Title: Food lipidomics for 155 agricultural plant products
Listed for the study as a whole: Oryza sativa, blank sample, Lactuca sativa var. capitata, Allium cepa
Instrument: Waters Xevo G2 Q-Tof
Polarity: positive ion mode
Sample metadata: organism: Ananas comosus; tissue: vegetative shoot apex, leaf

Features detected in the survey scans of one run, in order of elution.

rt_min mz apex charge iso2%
0.05 149.931 8.0e2 - -
0.06 147.935 1.1e3 - -
0.07 171.144 9.2e2 - -
0.08 190.950 6.0e2 - -
0.08 197.006 4.7e2 - -
0.09 170.132 4.4e2 - -
0.09 146.980 6.3e2 - -
0.09 199.170 3.7e2 - -
0.10 188.959 8.4e2 - -
0.10 134.070 5.2e2 - -
0.12 182.986 4.0e2 - -
0.13 155.972 5.5e2 - -
0.14 170.129 6.7e2 - -
0.17 190.960 7.8e2 - -
0.17 155.978 4.2e2 - -
0.18 188.960 7.9e2 - -
0.18 146.976 4.0e2 - -
0.19 149.932 1.0e3 - -
0.20 171.153 6.8e2 - -
0.20 169.136 4.3e2 - -
0.20 170.133 5.6e2 - -
0.21 301.219 3.8e2 - -
0.23 494.199 9.3e2 - -
0.24 634.824 2.1e3 - -
0.24 1255.586 1.6e3 - -
0.24 498.263 1.3e3 - -
0.24 706.839 7.6e2 - -
0.26 184.082 2.1e3 - -
0.26 1190.601 1.4e3 - -
0.26 118.087 1.3e3 - -
0.26 271.083 1.1e3 - -
0.26 109.030 9.4e2 - -
0.26 736.355 8.8e2 - -
0.26 104.107 7.1e2 - -
0.26 195.125 5.7e2 - -
0.26 676.341 4.6e2 - -
0.29 180.089 2.1e3 - -
0.29 289.092 2.0e3 - -
0.29 223.119 6.6e2 - -
0.29 132.100 5.7e2 - -
0.29 205.108 5.2e2 - -
0.29 901.490 4.4e2 - -
0.30 188.072 1.2e3 - -
0.30 207.139 1.2e3 - -
0.30 165.103 8.1e2 - -
0.30 671.328 3.8e2 - -
0.31 130.159 1.7e3 - -
0.31 839.278 1.5e3 - -
0.31 191.144 7.5e2 - -
0.31 172.135 5.6e2 - -
0.31 155.109 4.6e2 - -
0.32 435.324 1.4e3 1 -
0.32 1047.556 1.4e3 - -
0.32 1191.606 1.2e3 - -
0.32 1436.679 1.2e3 - -
0.32 397.129 8.0e2 - -
0.32 883.294 6.2e2 - -
0.32 1250.605 5.8e2 - -
0.32 742.353 4.1e2 - -
0.36 177.055 1.7e3 - -
0.36 169.051 1.6e3 - -
0.36 684.331 1.6e3 - -
0.36 391.103 1.3e3 - -
0.36 1088.565 1.2e3 1 -
0.36 974.531 8.4e2 - -
0.36 1307.634 8.3e2 - -
0.36 831.499 8.0e2 - -
0.36 147.046 6.6e2 - -
0.36 195.138 6.4e2 - -
0.36 213.157 6.3e2 - -
0.36 229.073 5.5e2 - -
0.36 209.158 5.1e2 - -
0.36 900.472 3.7e2 - -
0.38 814.501 2.1e3 1 -
0.38 225.150 1.3e3 - -
0.38 842.489 9.9e2 - -
0.38 1130.574 9.6e2 1 -
0.38 469.161 9.5e2 - -
0.38 1450.694 9.4e2 1 -
0.38 946.533 7.4e2 - -
0.38 976.554 6.3e2 - -
0.38 1264.655 6.2e2 - -
0.38 1308.653 5.1e2 - -
0.38 585.375 4.6e2 - -
0.40 884.496 1.6e3 - -
0.40 641.329 1.5e3 2 -
0.40 1306.649 1.3e3 - -
0.40 927.520 1.1e3 1 -
0.40 797.473 9.9e2 - -
0.40 188.958 6.9e2 - -
0.40 900.512 6.4e2 - -
0.40 885.515 6.2e2 - -
0.40 438.343 4.8e2 - -
0.40 718.348 4.8e2 - -
0.40 1264.627 4.5e2 - -
0.40 451.144 4.3e2 - -
0.41 647.836 1.2e3 - -
0.41 733.349 1.1e3 2 -
0.41 377.114 7.7e2 - -
0.41 885.485 4.7e2 - -
0.41 974.501 4.5e2 - -
0.41 483.270 4.4e2 - -
0.41 195.142 4.4e2 - -
0.41 1307.685 3.7e2 - -
0.43 927.510 1.3e3 - -
0.43 228.199 6.6e2 - -
0.43 737.330 4.0e2 - -
0.43 389.128 3.7e2 - -
0.45 456.360 5.9e2 - -
0.45 956.549 5.0e2 - -
0.46 982.538 1.1e3 1 -
0.46 943.508 6.3e2 - -
0.46 170.130 5.3e2 - -
0.46 718.335 4.4e2 - -
0.48 970.539 1.6e3 1 -
0.48 1306.658 1.3e3 1 -
0.48 798.488 6.5e2 - -
0.48 815.494 1.1e3 1 -
0.48 181.123 1.1e3 - -
0.48 255.160 6.5e2 - -
0.48 958.547 4.8e2 - -
0.48 722.332 3.6e2 - -
0.49 437.339 1.9e3 - -
0.49 812.477 9.4e2 1 -
0.49 982.520 7.5e2 - -
0.49 956.513 6.4e2 - -
0.49 683.346 4.6e2 2 -
0.49 635.411 3.9e2 - -
0.50 199.133 7.0e2 - -
0.50 925.495 6.0e2 - -
0.50 952.513 4.5e2 - -
0.50 309.204 3.9e2 - -
0.51 998.537 8.7e2 - -
0.51 271.082 5.3e2 - -
0.51 149.024 4.0e2 - -
0.52 155.975 6.0e2 - -
0.52 1009.536 4.1e2 - -
0.53 854.469 7.7e2 - -
0.53 722.444 6.8e2 - -
0.53 999.519 5.1e2 - -
0.53 1010.556 4.9e2 - -
0.53 705.849 3.6e2 - -
0.54 943.523 8.3e2 - -
0.54 739.443 6.9e2 1 -
0.54 815.514 4.5e2 - -
0.54 968.406 4.3e2 - -
0.54 684.352 4.1e2 - -
0.54 199.177 3.7e2 - -
0.55 705.323 6.6e2 - -
0.55 720.864 6.1e2 - -
0.55 1276.633 4.7e2 - -
0.55 957.518 4.4e2 - -
0.55 986.512 4.2e2 - -
0.56 190.959 6.9e2 - -
0.56 588.794 3.5e2 - -
0.56 971.514 3.5e2 - -
0.57 576.387 1.2e3 - -
0.57 738.440 2.2e3 - -
0.57 647.330 1.8e3 2 -
0.57 982.536 7.8e2 - -
0.57 1420.672 4.7e2 - -
0.58 942.499 1.6e3 1 24
0.58 684.343 9.1e2 - -
0.58 205.074 8.1e2 - -
0.58 683.340 5.7e2 - -
0.58 1009.497 3.8e2 - -
0.59 942.512 2.0e3 - -
0.59 814.483 1.5e3 - -
0.59 455.354 1.4e3 - -
0.59 1026.537 1.4e3 - -
0.59 973.469 7.4e2 - -
0.59 390.120 5.7e2 - -
0.59 1159.575 5.4e2 - -
0.59 588.298 3.6e2 - -
0.59 989.444 3.6e2 - -
0.60 118.088 4.8e2 - -
0.60 854.486 5.3e2 - -
0.60 144.990 3.6e2 - -
0.61 723.471 5.7e2 - -
0.61 249.205 9.8e2 - -
0.61 225.196 9.3e2 - -
0.61 861.446 6.4e2 - -
0.61 956.517 5.0e2 - -
0.61 185.109 4.7e2 - -
0.62 970.525 1.8e3 - -
0.62 943.512 8.9e2 - -
0.62 197.003 4.9e2 - -
0.62 389.121 8.7e2 - -
0.62 722.453 7.4e2 - -
0.62 739.440 6.7e2 - -
0.62 861.475 4.2e2 - -
0.62 726.358 1.9e3 2 -
0.62 705.351 4.5e2 2 -
0.62 1009.555 4.5e2 1 -
0.63 1158.565 7.0e2 - -
0.63 182.986 4.0e2 - -
0.63 738.444 1.4e3 - -
0.63 974.493 6.0e2 - -
0.63 1028.537 4.6e2 - -
0.63 588.798 3.8e2 - -
